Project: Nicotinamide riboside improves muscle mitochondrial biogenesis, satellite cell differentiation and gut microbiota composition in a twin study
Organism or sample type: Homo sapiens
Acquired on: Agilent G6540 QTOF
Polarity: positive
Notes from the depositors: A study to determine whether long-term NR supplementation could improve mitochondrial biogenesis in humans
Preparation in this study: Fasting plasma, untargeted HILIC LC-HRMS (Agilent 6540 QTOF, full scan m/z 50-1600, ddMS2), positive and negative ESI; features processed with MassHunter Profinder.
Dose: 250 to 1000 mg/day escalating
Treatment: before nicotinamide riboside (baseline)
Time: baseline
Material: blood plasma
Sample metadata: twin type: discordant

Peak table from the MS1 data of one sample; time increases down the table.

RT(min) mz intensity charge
4.27 319.282 5.0e2 -
4.27 289.291 4.1e2 -
4.27 223.155 4.0e2 -
4.27 127.086 4.0e2 -
4.27 234.099 3.9e2 -
4.28 923.013 9.4e2 -
4.28 153.102 5.2e2 -
4.28 462.321 4.6e2 -
4.29 193.144 7.5e2 -
4.29 469.436 6.9e2 -
4.29 251.184 6.5e2 -
4.29 197.130 5.3e2 -
4.30 337.143 2.0e3 1
4.30 227.174 1.3e3 -
4.30 244.190 1.1e3 -
4.30 143.118 1.0e3 -
4.30 243.136 6.8e2 -
4.30 243.207 5.8e2 -
4.30 213.142 4.6e2 -
4.30 454.376 4.0e2 -
4.31 188.128 1.0e3 -
4.31 483.181 6.8e2 -
4.31 336.320 6.2e2 -
4.31 180.049 5.9e2 -
4.31 385.351 5.4e2 -
4.32 384.347 1.1e3 -
4.32 428.337 1.0e3 -
4.32 447.203 1.0e3 -
4.32 537.535 9.5e2 -
4.32 408.180 8.6e2 -
4.32 424.201 6.6e2 -
4.32 210.160 6.5e2 -
4.32 281.117 6.1e2 -
4.32 364.142 5.2e2 -
4.32 395.167 4.9e2 -
4.33 175.108 1.3e3 -
4.33 794.546 1.1e3 1
4.33 114.092 4.6e2 -
4.34 204.124 8.9e2 -
4.34 432.117 6.7e2 -
4.34 485.088 5.3e2 -
4.34 74.096 5.0e2 -
4.34 381.171 4.3e2 -
4.35 227.080 1.6e3 -
4.35 249.135 1.6e3 -
4.35 666.188 1.3e3 -
4.35 265.035 1.1e3 -
4.35 410.190 9.5e2 -
4.35 243.288 7.2e2 -
4.35 402.098 5.6e2 -
4.35 499.084 4.8e2 -
4.35 350.112 4.7e2 -
4.35 283.173 4.6e2 -
4.35 435.179 4.5e2 -
4.35 598.253 3.9e2 -
4.36 115.055 1.7e3 -
4.36 170.060 1.7e3 -
4.36 117.057 1.6e3 -
4.36 142.066 1.4e3 -
4.36 157.076 1.2e3 -
4.36 196.023 1.1e3 -
4.36 218.092 1.0e3 -
4.36 158.083 9.9e2 -
4.36 702.168 9.5e2 1
4.36 688.170 8.8e2 -
4.36 541.233 7.0e2 -
4.36 160.076 6.4e2 -
4.36 473.135 6.1e2 -
4.36 568.232 3.9e2 -
4.37 249.061 1.8e3 -
4.37 375.099 1.4e3 -
4.37 115.086 1.3e3 -
4.37 359.125 8.9e2 -
4.37 114.065 7.9e2 -
4.37 239.151 6.8e2 -
4.37 392.289 5.7e2 -
4.37 185.165 4.9e2 -
4.37 116.070 4.5e2 -
4.37 295.214 3.8e2 -
4.38 336.313 7.4e2 -
4.38 122.054 6.2e2 -
4.38 446.135 5.7e2 -
4.38 136.075 5.2e2 -
4.38 300.199 5.1e2 -
4.38 289.293 4.0e2 -
4.39 226.190 5.7e2 -
4.39 131.163 5.3e2 -
4.39 347.317 4.3e2 -
4.40 72.081 2.0e3 -
4.40 224.176 4.6e2 -
4.40 280.238 4.0e2 -
4.41 308.293 1.0e3 -
4.41 257.221 4.6e2 -
4.42 114.055 1.2e3 -
4.42 363.309 4.9e2 -
4.43 212.145 5.8e2 -
4.43 256.176 5.4e2 -
4.43 422.348 4.8e2 -
4.44 378.325 6.3e2 -
4.44 139.050 5.5e2 -
